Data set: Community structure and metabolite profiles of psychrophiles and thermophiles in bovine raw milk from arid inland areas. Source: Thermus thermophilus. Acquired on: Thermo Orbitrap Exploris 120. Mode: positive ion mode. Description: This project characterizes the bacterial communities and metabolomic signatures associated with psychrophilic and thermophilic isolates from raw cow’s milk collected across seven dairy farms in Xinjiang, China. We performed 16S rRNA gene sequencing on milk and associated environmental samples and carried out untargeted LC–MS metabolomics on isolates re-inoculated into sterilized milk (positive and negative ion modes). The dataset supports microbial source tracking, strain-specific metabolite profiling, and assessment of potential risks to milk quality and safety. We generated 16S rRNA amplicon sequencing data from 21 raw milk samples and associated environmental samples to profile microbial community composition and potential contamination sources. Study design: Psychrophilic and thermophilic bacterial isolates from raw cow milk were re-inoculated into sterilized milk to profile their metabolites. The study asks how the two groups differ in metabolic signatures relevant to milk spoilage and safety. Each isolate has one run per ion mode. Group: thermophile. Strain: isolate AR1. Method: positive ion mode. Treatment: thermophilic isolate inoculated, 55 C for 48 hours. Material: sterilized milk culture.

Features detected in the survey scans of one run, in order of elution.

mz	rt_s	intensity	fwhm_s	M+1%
231.125	387	8.3e4	5	-
415.212	387	8.0e4	4	-
614.415	387	7.6e4	3	-
392.288	387	5.7e4	3	-
286.302	387	2.1e5	6	-
469.315	387	8.2e4	2	-
349.274	387	8.1e4	2	-
321.243	387	6.8e4	2	-
334.311	388	1.1e5	9	-
335.221	388	8.1e4	7	-
504.325	388	6.8e4	4	-
680.443	388	5.7e4	2	-
691.159	388	5.3e4	2	-
690.199	388	5.0e4	2	-
688.450	388	6.0e4	2	-
286.311	388	3.8e5	12	22
486.431	388	2.5e5	10	34
458.400	388	2.2e5	11	-
682.548	388	1.4e5	7	-
811.605	388	1.2e5	14	-
583.412	388	1.0e5	4	-
193.159	388	9.7e4	5	-
774.640	388	8.1e4	3	-
584.475	388	6.9e4	3	-
766.626	388	6.7e4	4	-
225.222	388	6.6e4	2	-
801.620	388	6.2e4	1	-
423.363	389	3.2e5	13	-
574.492	389	2.6e5	41	-
368.259	389	1.8e5	2	-
865.593	389	1.5e5	2	62
710.580	389	1.3e5	7	44
599.405	389	1.2e5	7	89
335.278	389	1.1e5	3	-
425.281	389	1.0e5	2	-
597.753	389	8.1e4	1	-
601.391	389	7.5e4	2	-
370.935	389	7.2e4	2	-
383.368	389	6.6e4	3	-
521.139	389	6.5e4	4	-
